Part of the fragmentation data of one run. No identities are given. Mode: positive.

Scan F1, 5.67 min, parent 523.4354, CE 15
105.069 48
119.083 90
120.077 42
121.085 90
151.075 42
159.118 34
163.100 34
180.081 73
193.016 84
213.137 100
239.033 31
241.118 52
257.980 37
280.081 87
283.059 50
286.057 31
307.187 44
313.179 39
314.953 58
321.088 37
331.193 73
336.058 53
347.218 45
350.199 32
351.160 34
351.179 42
353.160 35
357.099 42
360.670 50
373.036 63
386.328 69
386.973 34
393.090 56
459.109 50
464.849 32
496.756 34

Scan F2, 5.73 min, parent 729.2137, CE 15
136.079 32
166.793 31
191.879 33
197.866 32
198.914 33
213.092 38
231.111 31
235.111 31
262.712 29
284.134 49
285.874 30
294.055 31
353.257 33
394.672 47
440.968 37
456.337 37
494.013 32
512.141 36
520.754 37
531.861 32
588.672 100
605.866 41
622.909 32
630.194 42
649.423 40
655.895 40
674.371 36
675.256 42
677.978 37
678.575 72
679.379 36
715.396 42
723.367 44
725.401 32
725.799 75
726.370 53

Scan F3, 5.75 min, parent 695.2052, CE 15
129.102 100
129.113 26
141.103 26
156.078 19
209.107 27
232.112 20
272.124 20
275.137 35
277.151 41
322.178 31
329.240 26
340.138 24
358.163 25
365.303 26
399.137 20
411.124 22
446.715 30
470.223 22
486.091 26
488.278 19
509.962 25
513.299 26
518.304 58
522.285 55
523.275 20
575.326 22
575.729 19
582.257 31
582.274 36
597.920 22
603.997 22
671.557 25
677.700 23
677.851 47
679.236 23
691.352 30

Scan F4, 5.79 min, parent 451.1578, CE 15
112.078 4
123.045 13
128.108 4
138.092 9
275.128 11
275.161 3
276.131 6
276.160 100
277.164 8
277.175 9
279.158 3
451.155 6

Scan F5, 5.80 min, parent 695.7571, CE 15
108.045 19
120.082 26
156.078 20
170.133 23
191.092 25
205.097 21
238.122 23
263.078 17
275.011 27
293.144 22
322.204 18
329.104 23
330.194 32
344.180 22
352.107 27
363.654 21
426.435 22
427.247 18
444.005 20
486.290 19
494.939 27
505.236 20
515.503 29
539.044 27
557.190 28
560.158 18
579.308 22
602.017 23
607.066 42
615.024 37
626.087 100
645.590 25
665.706 32
671.354 40
674.295 24
677.853 25

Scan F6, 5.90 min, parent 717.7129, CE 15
110.072 32
136.077 84
141.106 35
166.102 49
169.059 69
180.102 38
251.092 48
265.154 33
272.105 30
287.326 45
321.006 49
348.059 33
378.146 29
405.263 39
407.247 34
419.254 59
459.739 37
461.757 30
463.870 34
499.120 37
540.243 36
549.040 39
606.666 99
621.112 81
627.789 33
630.892 30
633.229 34
657.374 51
663.477 30
666.380 31
677.373 33
681.356 36
684.047 43
689.343 67
689.930 64
711.396 100

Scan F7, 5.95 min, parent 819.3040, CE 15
130.063 31
270.194 33
285.190 32
320.104 38
335.170 38
356.147 37
371.198 33
411.734 58
421.149 37
442.124 31
467.924 58
472.135 36
482.310 36
513.279 35
529.348 31
530.337 32
551.158 33
569.325 42
590.285 33
596.279 43
603.358 58
704.704 58
719.181 55
723.562 42
735.244 47
735.348 42
743.240 100
770.386 62
776.314 42
786.841 89
795.712 60
799.231 63
813.230 47
813.436 37
814.935 63
816.211 75

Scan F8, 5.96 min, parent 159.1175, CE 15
105.071 38
115.058 33
116.050 42
116.058 94
117.071 38
119.085 28
119.090 53
128.061 53
129.072 47
130.073 26
130.083 55
131.088 100
140.058 68
143.071 36
143.083 62
144.058 51
159.120 94

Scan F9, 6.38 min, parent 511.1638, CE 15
119.086 9
120.090 8
129.069 7
159.114 12
161.132 10
183.993 9
203.039 7
209.116 8
239.244 11
239.927 8
261.115 9
269.132 12
275.061 29
281.229 7
284.110 8
290.111 10
292.263 12
298.024 9
304.067 14
319.239 8
320.133 8
320.196 8
335.182 14
335.189 13
335.220 100
336.218 23
337.138 17
337.145 12
337.161 11
337.199 35
338.225 14
338.393 8
339.248 9
376.308 13
381.353 10
406.273 8

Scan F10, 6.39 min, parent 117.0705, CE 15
115.056 32
117.071 100

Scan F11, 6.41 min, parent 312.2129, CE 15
105.071 56
106.904 54
110.950 51
114.925 44
125.845 43
127.989 55
132.003 39
137.007 37
144.103 44
166.093 38
172.975 36
183.942 41
188.181 64
195.217 41
203.947 48
208.914 39
212.226 47
213.992 67
216.198 53
216.939 39
217.108 42
219.087 83
244.256 45
247.729 41
252.893 39
259.918 40
262.801 45
270.071 45
272.862 40
274.032 52
294.726 42
295.253 39
301.893 42
306.149 100
306.891 37
312.216 52

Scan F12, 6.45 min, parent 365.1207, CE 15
100.074 44
109.101 37
112.078 50
118.080 43
121.100 54
122.023 57
123.047 38
131.086 71
134.972 51
139.863 57
140.003 96
147.082 44
151.002 40
161.080 100
165.097 43
166.027 57
171.045 81
176.090 57
179.080 43
179.095 93
182.108 37
183.226 59
202.022 38
205.164 93
213.165 63
227.028 43
239.143 63
241.071 41
246.193 50
254.154 37
264.233 78
319.106 38
319.160 44
326.069 44
331.117 47
336.112 41

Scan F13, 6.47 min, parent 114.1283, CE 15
100.905 27
101.868 38
102.015 6
103.033 4
104.890 65
104.999 66
107.096 3
107.944 75
108.952 4
108.988 15
109.078 5
109.951 100
109.993 3
110.866 84
110.909 3
110.962 4
111.871 4
112.001 4

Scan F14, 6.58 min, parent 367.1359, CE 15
105.071 94
116.950 87
121.067 72
122.976 51
131.049 46
137.059 84
143.091 73
143.990 49
157.102 66
165.071 70
166.082 100
167.086 48
171.116 52
178.081 52
181.066 60
181.105 48
184.121 55
185.134 58
192.105 51
193.102 57
195.081 61
196.859 52
203.071 49
204.074 57
206.081 58
215.066 63
222.103 63
239.144 57
245.094 48
253.125 81
265.158 51
277.194 52
279.030 58
322.221 51
331.188 76
350.118 54

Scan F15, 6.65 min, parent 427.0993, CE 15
110.073 6
120.080 9
120.091 5
135.082 5
136.016 6
145.105 7
152.060 7
170.996 9
185.102 5
205.103 9
206.056 6
217.131 100
221.072 7
227.086 6
245.025 49
251.158 9
252.189 6
253.148 5
253.196 7
273.126 9
285.146 6
303.133 8
304.134 5
308.964 23
315.078 6
321.165 5
322.103 5
335.086 6
354.083 6
355.260 6
363.942 63
366.174 6
368.220 27
393.275 5
409.137 5
411.168 8

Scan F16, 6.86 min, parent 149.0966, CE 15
105.068 69
107.052 50
110.010 100
114.025 66
122.078 84
123.084 91
125.038 62
131.062 44

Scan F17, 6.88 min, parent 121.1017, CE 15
107.074 100

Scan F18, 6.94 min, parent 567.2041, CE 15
102.947 29
133.062 40
149.120 44
159.119 96
178.128 35
185.991 33
211.144 40
214.094 37
220.792 31
235.101 28
243.209 84
255.103 36
259.098 29
271.202 47
282.107 38
299.157 53
300.114 28
315.082 27
317.172 29
321.257 35
356.269 33
356.289 28
356.297 50
357.310 29
358.299 30
391.166 91
391.177 85
391.244 29
392.171 88
392.181 52
393.229 48
393.297 100
397.381 35
408.108 29
470.248 47
470.259 64

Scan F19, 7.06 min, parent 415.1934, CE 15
99.995 100
121.100 10
130.066 35
142.074 7
145.101 6
148.114 9
149.099 6
157.100 9
164.106 6
177.159 8
180.093 11
186.081 9
186.137 7
187.148 7
188.072 8
195.118 9
196.240 10
203.178 15
216.105 12
224.115 6
228.109 11
229.935 9
235.104 9
239.105 7
239.168 10
240.195 10
242.095 10
256.140 9
265.192 8
267.122 7
274.111 7
326.093 7
337.812 9
353.138 25
381.306 8
415.192 11

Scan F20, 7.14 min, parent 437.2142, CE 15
123.082 23
135.078 28
142.021 29
147.081 32
169.100 25
175.101 24
194.119 24
199.020 29
217.031 21
220.988 20
223.074 24
226.054 22
233.065 20
241.013 25
243.209 26
250.063 36
251.129 56
254.071 26
258.017 41
259.168 32
261.147 32
261.180 55
264.167 43
265.176 64
266.135 29
285.999 32
288.090 24
317.199 31
361.228 24
371.182 21
373.185 21
383.059 51
401.906 25
419.238 25
421.200 21
437.216 100

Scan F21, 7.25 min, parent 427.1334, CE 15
119.083 16
125.091 10
140.996 9
145.100 9
149.100 9
155.190 9
159.004 14
168.811 15
171.120 13
182.008 9
187.113 21
187.150 14
199.147 17
200.147 19
201.022 15
201.167 16
206.823 11
207.115 11
209.110 11
211.111 14
225.130 13
227.149 10
243.108 11
251.102 100
255.138 15
273.187 14
287.126 11
309.827 15
316.048 14
322.103 18
332.120 14
333.913 9
337.258 14
347.172 11
359.229 9
395.388 36

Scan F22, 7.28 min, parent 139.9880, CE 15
102.035 41
110.018 100
128.064 48

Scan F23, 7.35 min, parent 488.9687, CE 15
125.022 100
132.988 80
139.993 45
141.020 42
142.024 94
149.096 64
160.124 50
180.022 54
192.093 64
199.023 36
223.170 54
224.050 62
234.083 48
243.079 58
243.097 38
255.211 38
256.087 70
258.089 60
263.965 82
265.138 52
291.213 76
296.916 68
312.204 42
315.175 50
315.189 48
319.226 72
349.777 44
388.210 68
403.184 38
407.007 44
428.078 38
428.174 78
433.254 38
437.254 42
472.186 40
474.212 52

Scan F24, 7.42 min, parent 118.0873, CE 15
101.351 100
108.740 54
110.784 57

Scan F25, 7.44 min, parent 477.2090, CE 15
123.056 21
161.904 17
191.853 6
301.177 100
302.181 17
302.216 6
305.172 5
330.211 3
347.236 7
398.955 3
438.296 8
477.206 11

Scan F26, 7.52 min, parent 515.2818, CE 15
121.099 3
169.956 6
300.334 4
322.882 3
338.119 3
339.250 100
339.288 4
340.247 6
340.253 12
340.262 4
343.230 9
367.072 3
375.337 4
382.235 5
426.778 3
427.232 3
470.161 3
478.052 3
502.972 3
510.497 4
515.287 10

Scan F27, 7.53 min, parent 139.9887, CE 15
127.052 4
132.519 100

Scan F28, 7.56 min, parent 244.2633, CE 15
124.085 82
134.087 27
138.101 76
147.069 37
149.168 57
153.072 100
157.065 45
159.093 51
159.120 43
160.100 37
164.908 45
167.018 57
173.134 51
191.070 33
191.107 55
231.093 35

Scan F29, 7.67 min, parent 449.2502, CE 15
126.950 9
170.014 3
171.150 4
194.101 3
195.114 4
201.096 5
208.101 4
235.064 4
243.910 3
249.132 4
251.104 7
287.202 100
287.225 3
287.272 4
307.114 4
342.096 4
368.265 4
373.236 4
391.243 5
394.929 6
402.873 3
411.251 3
431.235 26
432.239 4
449.246 38
449.253 53

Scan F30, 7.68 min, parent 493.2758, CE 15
149.043 12
155.010 7
174.096 6
185.045 8
191.996 9
199.866 7
213.070 8
237.005 6
256.080 14
279.134 6
279.159 10
317.213 12
317.242 8
319.257 10
319.265 13
321.196 13
321.239 9
339.288 14
341.960 19
345.012 13
391.181 7
392.174 8
398.280 6
405.837 9
408.215 11
430.253 7
436.695 7
438.062 10
448.232 16
457.972 7
458.031 9
475.261 20
475.270 34
476.275 7
490.575 17
493.276 100

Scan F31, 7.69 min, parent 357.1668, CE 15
119.083 22
119.087 55
130.005 100
135.119 26
174.105 33
189.000 26
195.122 32
201.008 42
201.021 30
204.035 35
209.833 25
213.169 47
226.213 28
257.118 51
296.241 32
326.968 60

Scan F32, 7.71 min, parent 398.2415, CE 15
398.241 100

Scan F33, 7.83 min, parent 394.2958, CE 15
119.088 57
133.100 46
165.101 35
175.036 30
178.989 100
182.043 67
187.178 85
200.025 37
205.056 87
218.803 41
220.116 33
232.152 37
237.081 46
253.158 54
258.100 48
305.083 65
309.912 39
349.170 48
355.153 37
377.265 46
394.299 48

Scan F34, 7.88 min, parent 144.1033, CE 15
130.947 100

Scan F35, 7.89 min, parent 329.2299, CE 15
110.985 7
142.967 4
144.944 6
160.166 7
161.070 7
161.098 5
164.870 5
165.825 6
167.888 5
170.108 12
171.193 4
174.054 6
175.014 5
183.885 7
195.857 5
199.003 5
208.826 6
209.870 14
227.885 5
234.823 9
244.738 100
244.760 4
251.007 10
252.714 4
259.872 4
277.802 4
290.087 8
290.139 11
329.226 6

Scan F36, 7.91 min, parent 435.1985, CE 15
102.866 58
117.069 45
122.965 48
137.087 73
159.875 53
199.022 68
207.234 48
208.906 47
222.152 65
239.805 45
252.878 48
253.170 71
260.715 89
270.938 52
273.323 61
275.172 73
289.107 60
292.267 65
295.821 50
304.921 100
312.885 74
313.156 48
321.356 55
338.020 47
342.751 97
346.909 87
353.786 52
357.845 63
363.209 52
365.058 47
386.173 47
390.781 77
406.106 58
407.845 56
414.753 50
431.210 60

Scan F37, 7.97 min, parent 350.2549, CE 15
115.053 36
146.107 100
161.998 45
178.878 90
187.109 81
192.901 36
200.838 67
219.068 36
244.848 45
289.144 69
308.036 36

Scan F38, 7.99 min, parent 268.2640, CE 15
101.027 69
115.944 31
121.116 32
124.057 41
126.839 35
138.137 27
144.187 40
144.942 32
146.813 32
149.126 48
159.813 29
165.201 54
179.824 61
184.205 31
186.204 27
189.114 32
205.947 56
207.184 27
208.832 35
211.184 35
219.922 41
220.860 54
227.047 34
228.998 32
234.923 41
235.036 29
235.213 79
235.892 26
237.075 27
244.273 49
249.863 26
249.955 34
250.822 73
253.754 39
253.998 35
268.263 100

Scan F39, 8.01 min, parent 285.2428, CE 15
105.073 53
115.054 53
116.061 83
117.960 69
118.062 100
128.061 54
146.096 72
155.042 83
166.008 64
173.094 64
173.895 56
180.068 39
181.068 61
184.099 56
196.866 56
198.912 67
199.111 78
200.099 53
204.069 44
236.847 58
242.126 61

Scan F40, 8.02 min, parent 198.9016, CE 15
100.960 51
111.984 100
127.113 38
151.085 41
161.076 39
171.080 73
171.115 39
182.085 35

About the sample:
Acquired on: Waters SYNAPT G2-S
